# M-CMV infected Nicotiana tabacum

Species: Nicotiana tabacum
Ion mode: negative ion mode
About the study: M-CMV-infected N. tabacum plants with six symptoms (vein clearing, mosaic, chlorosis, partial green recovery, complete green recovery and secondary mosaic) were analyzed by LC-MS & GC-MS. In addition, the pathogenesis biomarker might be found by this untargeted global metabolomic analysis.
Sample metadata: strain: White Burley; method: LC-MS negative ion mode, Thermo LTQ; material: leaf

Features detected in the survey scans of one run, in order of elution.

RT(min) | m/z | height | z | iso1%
3.05 | 410.3 | 8.1e2 | - | -
3.05 | 482.2 | 7.4e2 | - | -
3.05 | 420.2 | 5.2e2 | - | -
3.05 | 439.1 | 4.8e2 | - | -
3.07 | 485.3 | 2.0e3 | - | -
3.07 | 836.4 | 8.0e2 | - | -
3.07 | 359.2 | 5.5e2 | - | -
3.07 | 396.1 | 5.1e2 | - | -
3.07 | 716.3 | 2.6e3 | 1 | 54
3.07 | 413.1 | 1.6e3 | 1 | 26
3.07 | 315.2 | 1.3e3 | - | -
3.07 | 684.4 | 1.1e3 | - | -
3.07 | 372.3 | 1.0e3 | - | -
3.07 | 316.1 | 7.6e2 | - | -
3.07 | 670.2 | 7.0e2 | 1 | 58
3.07 | 293.1 | 6.8e2 | - | -
3.08 | 551.3 | 1.4e3 | - | -
3.08 | 725.4 | 1.2e3 | 1 | 52
3.08 | 421.4 | 8.6e2 | - | -
3.08 | 724.3 | 6.6e2 | - | -
3.08 | 248.2 | 5.9e2 | - | -
3.08 | 667.2 | 5.8e2 | 1 | 67
3.08 | 705.5 | 5.7e2 | - | -
3.08 | 506.3 | 5.1e2 | - | -
3.09 | 448.2 | 1.9e3 | - | -
3.09 | 445.3 | 1.8e3 | - | -
3.09 | 341.2 | 1.2e3 | - | -
3.09 | 236.2 | 9.1e2 | - | -
3.09 | 278.6 | 6.9e2 | - | -
3.10 | 254.4 | 1.7e3 | - | -
3.10 | 478.2 | 4.8e2 | - | -
3.11 | 480.4 | 6.8e2 | - | -
3.12 | 250.4 | 2.0e3 | - | -
3.12 | 479.3 | 1.3e3 | - | -
3.12 | 160.2 | 1.1e3 | - | -
3.12 | 435.3 | 7.5e2 | - | -
3.12 | 319.4 | 6.2e2 | - | -
3.12 | 838.5 | 6.1e2 | - | -
3.12 | 275.0 | 5.8e2 | - | -
3.12 | 819.1 | 5.7e2 | - | -
3.12 | 383.1 | 5.7e2 | - | -
3.12 | 206.9 | 2.3e3 | - | -
3.12 | 214.2 | 1.4e3 | - | -
3.12 | 469.2 | 5.4e2 | - | -
3.12 | 317.8 | 5.2e2 | - | -
3.12 | 314.3 | 4.8e2 | - | -
3.12 | 400.4 | 4.8e2 | - | -
3.13 | 225.1 | 4.0e3 | - | -
3.13 | 450.1 | 1.4e3 | - | -
3.13 | 432.0 | 9.7e2 | - | -
3.13 | 96.0 | 7.5e2 | - | -
3.13 | 853.2 | 7.0e2 | 1 | 55
3.13 | 434.3 | 5.8e2 | - | -
3.13 | 482.1 | 5.3e2 | - | -
3.14 | 523.4 | 7.6e2 | - | -
3.14 | 471.2 | 6.4e2 | - | -
3.15 | 365.3 | 5.9e2 | - | -
3.15 | 391.1 | 5.3e2 | - | -
3.15 | 367.2 | 4.8e2 | - | -
3.16 | 335.2 | 2.3e3 | 1 | 24
3.16 | 632.1 | 1.1e3 | 1 | 52
3.16 | 300.2 | 8.3e2 | - | -
3.16 | 464.6 | 7.1e2 | - | -
3.16 | 393.3 | 6.1e2 | - | -
3.16 | 600.2 | 5.8e2 | - | -
3.16 | 345.1 | 5.4e2 | - | -
3.16 | 645.3 | 5.4e2 | - | -
3.16 | 506.6 | 5.2e2 | - | -
3.16 | 642.0 | 5.0e2 | - | -
3.16 | 391.6 | 4.9e2 | - | -
3.16 | 673.3 | 3.7e3 | 1 | 33
3.16 | 431.1 | 3.0e3 | - | -
3.16 | 770.1 | 2.7e3 | - | -
3.16 | 435.3 | 1.4e3 | - | -
3.16 | 361.3 | 1.3e3 | - | -
3.16 | 481.3 | 8.9e2 | - | -
3.16 | 433.2 | 8.7e2 | - | -
3.16 | 572.2 | 8.5e2 | - | -
3.16 | 210.1 | 7.8e2 | - | -
3.16 | 672.4 | 7.7e2 | - | -
3.16 | 427.3 | 7.4e2 | - | -
3.16 | 462.3 | 6.7e2 | - | -
3.16 | 631.0 | 6.2e2 | - | -
3.16 | 644.1 | 6.1e2 | - | -
3.16 | 302.1 | 6.0e2 | - | -
3.16 | 426.3 | 6.0e2 | - | -
3.16 | 369.2 | 5.2e2 | - | -
3.16 | 794.0 | 4.9e2 | - | -
3.17 | 716.4 | 4.5e3 | 1 | 36
3.17 | 507.2 | 4.4e3 | - | -
3.17 | 511.1 | 4.0e3 | - | -
3.17 | 998.8 | 3.7e3 | 1 | 41
3.17 | 754.1 | 3.5e3 | 1 | 50
3.17 | 280.1 | 2.9e3 | - | -
3.17 | 752.1 | 2.8e3 | - | -
3.17 | 287.9 | 2.4e3 | - | -
3.17 | 289.9 | 2.3e3 | - | -
3.17 | 429.2 | 2.3e3 | - | -
3.17 | 753.1 | 2.2e3 | - | -
3.17 | 327.2 | 2.2e3 | - | -
